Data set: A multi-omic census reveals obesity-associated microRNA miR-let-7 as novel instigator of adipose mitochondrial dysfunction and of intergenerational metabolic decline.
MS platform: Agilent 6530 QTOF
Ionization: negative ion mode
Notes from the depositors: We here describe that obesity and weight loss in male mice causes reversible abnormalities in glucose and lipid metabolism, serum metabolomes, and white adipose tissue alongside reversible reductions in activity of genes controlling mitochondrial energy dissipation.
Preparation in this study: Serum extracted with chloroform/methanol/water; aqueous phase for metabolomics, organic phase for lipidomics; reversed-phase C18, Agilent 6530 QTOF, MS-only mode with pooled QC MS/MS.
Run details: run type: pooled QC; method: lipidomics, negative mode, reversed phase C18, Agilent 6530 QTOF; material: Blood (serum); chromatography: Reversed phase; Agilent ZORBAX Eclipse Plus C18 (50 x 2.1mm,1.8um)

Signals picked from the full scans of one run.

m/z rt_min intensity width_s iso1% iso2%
914.603 6.99 1.1e3 6 - -
59.080 7.00 3.3e3 9 - -
883.663 7.00 1.3e3 9 - -
233.034 7.01 2.3e3 20 - -
219.009 7.01 1.3e3 44 - -
225.018 7.01 1.2e3 2 - -
983.009 7.01 1.1e3 15 - -
613.000 7.02 1.4e3 5 - -
936.675 7.02 1.3e3 8 71 -
341.117 7.02 1.3e3 3 - -
785.005 7.02 1.3e3 17 - -
890.670 7.03 3.4e3 7 55 27
884.669 7.03 1.5e3 10 75 -
441.004 7.03 1.1e3 22 - -
855.676 7.05 2.3e3 7 52 -
812.665 7.05 2.2e3 7 50 -
884.581 7.05 2.2e3 6 64 -
217.126 7.05 2.1e3 13 - -
860.683 7.05 2.1e3 4 - -
754.577 7.07 2.1e3 7 - -
155.009 7.07 1.9e3 8 - -
677.527 7.07 1.4e3 9 - -
227.205 7.07 1.4e3 33 - -
234.980 7.07 1.1e3 13 - -
276.998 7.08 2.9e3 4 - -
721.547 7.08 2.4e3 6 44 -
701.536 7.08 1.7e3 3 - -
860.581 7.09 2.5e3 6 - -
171.103 7.09 1.2e3 9 - -
203.031 7.10 1.4e3 8 - -
409.406 7.10 1.4e3 11 - -
838.595 7.10 1.4e3 8 - -
181.072 7.10 1.3e3 9 - -
702.594 7.10 1.1e3 7 - -
717.596 7.10 1.1e3 9 - -
374.997 7.11 2.3e3 27 - -
794.616 7.11 1.9e3 10 66 -
702.584 7.11 1.1e3 4 - -
886.595 7.11 2.9e3 7 52 24
269.249 7.11 1.2e3 4 - -
